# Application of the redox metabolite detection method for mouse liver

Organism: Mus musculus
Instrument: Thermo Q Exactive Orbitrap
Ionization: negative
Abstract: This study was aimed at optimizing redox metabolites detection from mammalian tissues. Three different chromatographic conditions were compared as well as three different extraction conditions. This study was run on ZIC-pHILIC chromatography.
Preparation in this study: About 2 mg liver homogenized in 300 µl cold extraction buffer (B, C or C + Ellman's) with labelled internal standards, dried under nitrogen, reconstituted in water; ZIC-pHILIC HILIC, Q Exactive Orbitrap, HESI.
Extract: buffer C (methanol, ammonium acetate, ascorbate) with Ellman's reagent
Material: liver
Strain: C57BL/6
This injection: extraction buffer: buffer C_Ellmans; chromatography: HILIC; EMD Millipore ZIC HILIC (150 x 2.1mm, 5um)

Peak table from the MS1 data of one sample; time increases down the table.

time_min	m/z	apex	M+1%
19.98	166.054	6.0e4	-
19.98	856.679	5.6e4	-
19.98	750.714	4.3e4	-
19.98	343.968	3.8e4	-
19.98	583.776	3.3e4	-
20.00	350.871	2.5e5	-
20.01	244.906	4.2e5	-
20.01	138.942	2.0e5	-
20.01	472.809	1.1e5	-
20.01	644.747	9.7e4	-
20.01	538.780	8.9e4	-
20.01	424.829	7.4e4	18
20.01	578.774	6.2e4	-
20.01	485.798	3.5e4	-
20.01	246.904	3.4e4	-
20.01	388.867	3.4e4	-
20.01	83.014	3.3e4	-
20.03	310.878	3.0e5	5
20.03	363.860	4.8e4	-
20.03	432.816	1.9e5	13
20.03	178.934	1.0e5	-
20.03	660.720	7.1e4	-
20.03	206.912	5.1e4	-
20.03	766.686	4.7e4	-
20.03	872.652	3.6e4	-
20.05	366.844	1.9e5	-
20.06	326.852	2.1e5	-
20.06	554.756	7.6e4	-
20.06	488.783	7.3e4	-
20.06	676.696	5.3e4	-
20.06	222.924	5.2e4	-
20.06	594.747	4.6e4	-
20.06	440.803	4.6e4	-
20.06	782.662	4.1e4	-
20.06	328.850	3.7e4	-
20.08	448.790	1.3e5	9
20.08	91.022	4.6e5	-
20.08	175.025	3.9e5	-
20.08	257.981	8.6e4	-
20.08	570.729	6.1e4	-
20.08	610.723	3.5e4	-
20.10	692.670	4.2e4	-
20.13	260.880	3.3e5	5
20.13	342.826	2.4e5	-
20.13	382.818	1.6e5	6
20.13	156.952	1.5e5	-
20.13	464.764	1.3e5	6
20.13	504.756	7.7e4	-
20.15	586.703	5.6e4	-
20.16	94.993	2.8e5	-
20.16	398.792	1.6e5	-
20.16	520.730	6.2e4	-
20.16	344.824	4.9e4	-
20.16	298.877	3.3e4	-
20.18	602.677	5.5e4	-
20.18	95.986	2.2e5	-
20.18	480.738	1.1e5	12
20.18	222.885	1.1e5	-
20.18	536.704	5.7e4	-
20.20	400.791	3.4e4	-
20.23	134.048	6.1e4	-
20.26	89.024	3.9e5	-
20.26	360.798	7.6e4	-
20.26	620.650	3.4e4	-
20.26	580.695	3.3e4	-
20.28	496.712	1.5e5	-
20.28	618.652	6.6e4	-
20.28	718.610	3.2e4	-
20.31	118.958	2.9e5	-
20.31	320.844	4.8e4	-
20.36	91.022	4.4e5	-
20.36	89.024	3.8e5	-
20.36	414.766	1.6e5	-
20.38	596.669	6.0e4	-
20.41	118.958	3.6e5	-
20.41	162.948	1.0e5	-
20.41	756.567	3.7e4	-
20.46	89.024	3.9e5	-
20.46	95.986	3.8e5	-
20.46	498.710	8.0e4	-
20.48	634.626	7.8e4	-
20.48	91.022	4.6e5	-
20.48	374.774	3.6e5	-
20.48	259.984	3.9e4	-
20.48	97.984	3.9e4	-
20.48	434.918	3.7e4	-
20.48	433.925	3.7e4	-
20.48	240.858	3.5e4	-
20.48	438.772	3.4e4	-
20.51	154.916	4.8e5	-
20.51	216.916	2.1e5	-
20.51	74.968	1.2e5	-
20.51	156.914	8.0e4	-
20.51	568.653	6.2e4	-
20.51	134.970	4.6e4	-
20.51	772.541	3.8e4	-
20.51	218.914	3.6e4	-
20.51	554.677	3.5e4	-
20.53	336.818	2.2e5	-
20.53	430.740	1.9e5	-
20.53	257.981	1.2e5	-
20.53	432.738	8.7e4	-
20.53	552.678	6.5e4	-
20.53	152.989	3.5e4	-
20.56	254.872	6.5e4	-
20.56	416.764	6.3e4	-
20.56	636.624	5.3e4	-
20.56	750.559	3.6e4	-
20.59	198.905	4.9e5	-
20.59	118.958	3.7e5	-
20.59	139.976	2.5e5	-
20.59	512.686	1.7e5	-
20.59	514.684	9.5e4	-
20.59	474.731	8.8e4	-
20.59	200.904	7.7e4	-
20.59	650.600	6.5e4	-
20.59	614.642	4.4e4	-
20.59	476.729	4.3e4	-
20.60	652.598	5.0e4	-
20.61	91.022	4.7e5	-
20.61	298.862	3.9e4	-
20.61	570.651	3.6e4	-
20.64	95.986	4.2e5	-
20.64	612.645	9.8e4	-
20.64	338.816	6.4e4	-
20.64	774.539	3.6e4	-
20.64	788.514	3.2e4	-
20.66	376.772	1.3e5	-
20.66	172.926	1.1e5	-
20.66	436.774	8.0e4	-
20.68	488.888	3.4e4	-
20.69	432.921	2.5e5	15
20.69	306.985	1.9e5	12
20.69	359.941	5.8e4	-
20.69	259.984	5.1e4	-
20.69	734.583	3.9e4	-
20.69	364.991	3.7e4	-
20.79	94.993	2.8e5	-
20.81	91.022	4.2e5	4
20.89	364.991	4.0e4	-
20.89	220.147	3.8e4	-
20.94	94.993	2.9e5	-
